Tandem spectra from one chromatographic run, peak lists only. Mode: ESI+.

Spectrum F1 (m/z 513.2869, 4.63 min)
strong (>30%): 217.1337 245.1156 342.1806 455.2649
medium (5-30%): 120.0804 171.1492 195.1127 246.1218 343.1852 358.2138 427.2701 456.2682 472.2931 486.2698

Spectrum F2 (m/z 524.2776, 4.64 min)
strong (>30%): 171.1510 217.1329 245.1146 342.1785 425.2095 455.2587
medium (5-30%): 120.0821 195.1105 199.1457 358.2091 376.6827 425.7113 427.2639 472.2874

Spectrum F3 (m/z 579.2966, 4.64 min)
strong (>30%): 229.1544
medium (5-30%): 141.1014 167.0813 169.0972 183.1489 184.1072 185.0930 212.1040 230.1591 238.1192 256.1284 309.1450 343.1904 534.2197

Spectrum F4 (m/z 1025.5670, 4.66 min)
strong (>30%): 583.3235 781.4594 827.4286 828.4307 1025.5654
medium (5-30%): 342.1809 373.1726 455.2664 584.3254 653.4003 782.4653 829.4326
weak (<5%): 245.1104 783.4745

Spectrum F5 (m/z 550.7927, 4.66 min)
strong (>30%): 230.1129 337.2210
medium (5-30%): 136.0760 155.0809 183.1483 213.0874 217.1314 231.1190 235.1443 245.1281 252.1321 263.1387 365.2188 399.2046

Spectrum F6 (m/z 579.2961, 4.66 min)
strong (>30%): 229.1546
medium (5-30%): 141.1008 167.0811 185.0924 207.1096 209.1642 212.1016 235.1082 238.1225 256.1250 288.1145 309.1442 326.2087 534.2235

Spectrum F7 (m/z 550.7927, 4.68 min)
strong (>30%): 183.1496 230.1136 337.2225
medium (5-30%): 133.0614 136.0755 155.0817 213.0882 217.1362 235.1454 245.1282 252.1349 263.1382 365.2194 399.2058

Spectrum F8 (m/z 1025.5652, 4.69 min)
strong (>30%): 583.3228 781.4600 827.4288 828.4282 1025.5674
medium (5-30%): 245.1162 342.1833 455.2657 555.3282 584.3253 653.4072 682.4005 782.4619 829.4310

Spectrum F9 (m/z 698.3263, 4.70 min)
strong (>30%): 217.0819 229.1542
medium (5-30%): 167.0804 185.0898 189.0866 212.1019 230.1581 288.1182 309.1449 440.2483 462.2287 534.2176 554.7625 555.2682

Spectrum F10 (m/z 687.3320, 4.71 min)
strong (>30%): 229.1552
medium (5-30%): 167.0812 183.1513 184.1084 185.0922 189.0871 212.1037 217.0826 230.1586 288.1192 309.1450 440.2498 534.2202 647.3032

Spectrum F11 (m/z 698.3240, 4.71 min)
strong (>30%): 217.0828 229.1543
medium (5-30%): 167.0819 171.0764 189.0867 212.1017 230.1570 288.1210 309.1521 440.2493 462.2305 534.2200 554.7639 555.2628

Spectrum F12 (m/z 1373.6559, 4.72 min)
strong (>30%): 440.2480 934.4133 935.4167 1373.6558
medium (5-30%): 212.1033 229.1554 441.2561 534.2211 553.3369 647.3088 821.3336 906.4283 916.4028 917.4062

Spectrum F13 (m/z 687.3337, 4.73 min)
strong (>30%): 229.1551
medium (5-30%): 167.0811 171.0761 184.1084 185.0931 195.0770 212.1040 217.0828 230.1591 288.1196 309.1477 440.2518 516.2134 534.2216

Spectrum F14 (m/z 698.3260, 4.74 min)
strong (>30%): 212.1040 217.0830 229.1562
medium (5-30%): 167.0818 185.0908 189.0877 230.1567 244.1336 288.1228 309.1490 440.2441 462.2295 534.2235 554.7704

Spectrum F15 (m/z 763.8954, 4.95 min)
strong (>30%): 244.1298
medium (5-30%): 147.0774 217.1353 226.1176 227.1065 230.1116 235.1488 245.1309 337.2245 365.2225 609.3409 656.3266 657.3243 664.3246

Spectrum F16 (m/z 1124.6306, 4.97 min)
strong (>30%): 583.3222 781.4608 926.4968 927.4991 1124.6295
medium (5-30%): 342.1805 344.1816 455.2641 472.2398 584.3245 653.4036 782.4621 783.4656 928.5044

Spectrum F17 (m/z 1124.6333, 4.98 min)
strong (>30%): 583.3245 781.4600 926.4962 927.5019 1124.6327
medium (5-30%): 342.1808 344.1802 455.2633 472.2407 584.3291 653.4009 682.3917 782.4656 928.5051

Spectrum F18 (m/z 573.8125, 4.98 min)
strong (>30%): 171.1503 199.1092 199.1433 217.1342 227.1033 245.1286 342.1815 344.1814 427.2724 455.2669 474.7431 475.2475
medium (5-30%): 426.2168 472.2876

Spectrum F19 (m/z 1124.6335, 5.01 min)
strong (>30%): 583.3259 781.4610 926.4980 927.5031 1124.6362
medium (5-30%): 342.1820 344.1808 455.2657 472.2410 584.3276 653.4031 782.4628 783.4671 928.5034

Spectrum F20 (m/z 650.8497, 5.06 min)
strong (>30%): 201.1227 230.1142
medium (5-30%): 155.0800 173.1304 183.1509 217.1347 229.1518 231.1170 245.1351 252.1385 300.1941 337.2224 365.2171 610.3563

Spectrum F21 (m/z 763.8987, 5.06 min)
strong (>30%): 244.1308
medium (5-30%): 147.0749 229.1519 230.1161 235.1390 245.1304 252.1387 337.2166 360.1881 365.2164 385.2101 413.2070 609.3358 656.3234

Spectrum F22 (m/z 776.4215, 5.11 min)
strong (>30%): 245.1134 583.3235
medium (5-30%): 197.1320 217.1331 230.1158 246.1166 296.1982 331.1606 395.2712 428.2166 455.2627 584.3288 707.4117 725.4203

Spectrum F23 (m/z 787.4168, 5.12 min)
strong (>30%): 230.1145 245.1123 583.3293 644.0101
medium (5-30%): 169.1347 197.1285 213.0865 246.1245 296.2002 331.1585 395.2711 584.3234 707.4162 725.4235

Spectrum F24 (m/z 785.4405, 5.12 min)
strong (>30%): 230.1107 245.1144
medium (5-30%): 197.1295 246.1091 331.1644 342.1842 355.1556 472.3028 583.3134 584.3266 608.3353 644.0125 707.4232 725.4092

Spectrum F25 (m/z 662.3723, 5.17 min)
strong (>30%): 245.1123
medium (5-30%): 101.0722 120.0815 173.1267 199.1051 199.1450 342.1790 360.1881 369.2450 397.2464 427.2697 455.2690 583.3209 622.0281

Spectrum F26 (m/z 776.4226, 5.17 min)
strong (>30%): 245.1149 428.2136 429.2171 583.3201
medium (5-30%): 197.1229 211.1410 213.1228 230.1147 331.1611 347.1858 430.2210 584.3251 725.4217 774.3229

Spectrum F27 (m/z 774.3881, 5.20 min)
strong (>30%): 428.2138
medium (5-30%): 172.1158 216.0978 226.1181 234.1115 245.1125 319.1860 323.1736 331.1635 347.1772 429.2144 473.2764 474.2937 774.3824

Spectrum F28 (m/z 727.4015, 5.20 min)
strong (>30%): 239.1783 245.1163
medium (5-30%): 211.1837 213.0867 217.1324 229.1503 240.1800 246.1133 336.2294 455.3041 483.2899 489.2390 581.5992 622.0305

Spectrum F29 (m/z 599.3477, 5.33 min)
strong (>30%): 169.1359 197.1297 376.2214 473.2752
medium (5-30%): 120.0821 183.1510 217.1332 221.1711 230.1113 245.1311 279.1734 296.2021 298.1753 377.2195

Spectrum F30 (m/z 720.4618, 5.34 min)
strong (>30%): 229.1545 244.1292 281.2206 477.3434
medium (5-30%): 147.0747 159.1089 212.1027 253.2303 254.2294 282.2271 378.2726 440.2490 535.2182 622.0251

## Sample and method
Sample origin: Staphylococcus aureus
Instrument: impact
Medium: RPMI + 10% LB
Strain: D712
Time: 4.00 h
Method: positive polarity, MS2
Dataset: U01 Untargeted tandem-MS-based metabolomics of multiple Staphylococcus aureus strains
